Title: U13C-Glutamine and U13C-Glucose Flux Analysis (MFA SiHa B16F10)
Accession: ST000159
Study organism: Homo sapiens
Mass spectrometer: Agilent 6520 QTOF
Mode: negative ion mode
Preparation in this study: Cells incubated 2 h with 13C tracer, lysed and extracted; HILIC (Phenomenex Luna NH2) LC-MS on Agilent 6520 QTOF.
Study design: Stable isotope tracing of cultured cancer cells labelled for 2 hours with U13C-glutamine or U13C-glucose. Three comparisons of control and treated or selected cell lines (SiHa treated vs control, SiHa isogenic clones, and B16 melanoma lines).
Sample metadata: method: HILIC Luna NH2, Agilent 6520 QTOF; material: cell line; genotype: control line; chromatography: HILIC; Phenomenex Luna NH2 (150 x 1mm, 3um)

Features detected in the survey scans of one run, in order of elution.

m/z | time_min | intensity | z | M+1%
465.159 | 0.15 | 1.5e3 | - | -
193.055 | 0.17 | 2.3e3 | - | -
249.030 | 0.17 | 1.9e3 | - | -
176.930 | 0.22 | 9.4e2 | - | -
186.972 | 0.24 | 1.6e3 | - | -
235.180 | 0.25 | 1.5e3 | - | -
253.017 | 0.34 | 1.5e3 | - | -
194.937 | 0.42 | 2.6e3 | - | -
234.923 | 0.48 | 1.3e3 | - | -
212.077 | 0.55 | 1.2e3 | - | -
254.957 | 0.55 | 9.8e2 | - | -
209.069 | 0.55 | 9.7e2 | - | -
235.181 | 0.60 | 1.2e3 | - | -
209.065 | 0.60 | 9.6e2 | - | -
270.883 | 0.62 | 1.3e3 | - | -
211.077 | 0.63 | 1.9e3 | - | -
176.929 | 0.68 | 1.1e3 | - | -
334.145 | 0.70 | 1.0e3 | - | -
210.927 | 0.72 | 3.0e3 | - | -
174.056 | 0.73 | 1.3e3 | - | -
192.071 | 0.73 | 1.2e3 | - | -
249.033 | 0.75 | 2.3e3 | - | -
465.160 | 0.77 | 1.7e3 | - | -
270.879 | 0.82 | 1.4e3 | - | -
211.075 | 0.85 | 1.9e3 | - | -
880.020 | 0.88 | 1.2e3 | - | -
209.068 | 0.88 | 1.1e3 | - | -
327.031 | 0.88 | 1.0e3 | - | -
290.060 | 0.90 | 9.7e2 | - | -
263.008 | 0.98 | 2.5e3 | - | -
356.994 | 0.98 | 1.5e3 | - | -
306.072 | 0.98 | 1.0e3 | - | -
335.901 | 1.02 | 1.8e3 | - | -
266.151 | 1.03 | 1.1e3 | - | -
234.923 | 1.07 | 1.2e3 | - | -
318.150 | 1.12 | 1.0e3 | - | -
176.926 | 1.12 | 9.9e2 | - | -
209.068 | 1.12 | 9.9e2 | - | -
270.882 | 1.13 | 1.2e3 | - | -
235.183 | 1.17 | 1.3e3 | - | -
304.058 | 1.17 | 9.8e2 | - | -
202.051 | 1.20 | 9.6e2 | - | -
291.095 | 1.20 | 9.5e2 | - | -
192.071 | 1.22 | 1.1e3 | - | -
249.029 | 1.23 | 2.3e3 | - | -
209.065 | 1.27 | 1.2e3 | - | -
249.032 | 1.28 | 2.4e3 | - | -
253.017 | 1.30 | 1.8e3 | - | -
335.037 | 1.33 | 1.4e3 | - | -
252.018 | 1.33 | 1.4e3 | - | -
327.029 | 1.33 | 1.2e3 | - | -
260.049 | 1.33 | 1.1e3 | - | -
329.091 | 1.35 | 1.5e3 | - | -
272.103 | 1.35 | 1.2e3 | - | -
254.905 | 1.35 | 1.0e3 | - | -
233.924 | 1.37 | 1.3e3 | - | -
176.929 | 1.40 | 1.1e3 | - | -
261.055 | 1.40 | 1.0e3 | - | -
286.102 | 1.42 | 9.6e2 | - | -
285.045 | 1.43 | 1.8e3 | - | -
120.038 | 1.43 | 1.6e3 | - | -
270.880 | 1.43 | 1.2e3 | - | -
266.147 | 1.45 | 1.0e3 | - | -
968.004 | 1.47 | 1.3e3 | - | -
263.006 | 1.48 | 2.8e3 | 1 | 14
235.180 | 1.52 | 1.4e3 | - | -
352.856 | 1.53 | 1.4e3 | - | -
291.097 | 1.55 | 1.0e3 | - | -
249.033 | 1.57 | 2.4e3 | - | -
406.158 | 1.57 | 2.0e3 | - | -
212.076 | 1.57 | 1.1e3 | - | -
194.937 | 1.60 | 2.9e3 | - | -
312.906 | 1.62 | 1.1e3 | - | -
171.138 | 1.70 | 1.0e3 | - | -
443.130 | 1.72 | 1.9e3 | - | -
389.308 | 1.72 | 1.8e3 | 1 | 41
406.163 | 1.75 | 1.5e3 | - | -
261.057 | 1.75 | 1.1e3 | - | -
272.097 | 1.75 | 1.0e3 | - | -
284.267 | 1.75 | 9.9e2 | - | -
442.135 | 1.77 | 1.3e3 | - | -
352.854 | 1.78 | 1.0e3 | - | -
289.060 | 1.80 | 2.4e3 | - | -
635.208 | 1.80 | 1.0e3 | - | -
209.068 | 1.82 | 1.2e3 | - | -
196.995 | 1.88 | 9.7e2 | - | -
345.090 | 1.90 | 3.2e3 | - | -
177.041 | 1.90 | 2.5e3 | - | -
339.033 | 1.90 | 1.5e3 | - | -
138.940 | 1.90 | 1.1e3 | - | -
461.286 | 1.90 | 9.7e2 | - | -
290.066 | 1.90 | 9.5e2 | - | -
326.029 | 1.92 | 2.7e3 | - | -
285.046 | 1.92 | 1.9e3 | - | -
347.092 | 1.92 | 1.6e3 | - | -
327.024 | 1.92 | 1.6e3 | - | -
433.285 | 1.92 | 1.4e3 | - | -
202.055 | 1.92 | 1.3e3 | - | -
448.259 | 1.92 | 1.1e3 | - | -
312.987 | 1.92 | 1.0e3 | - | -
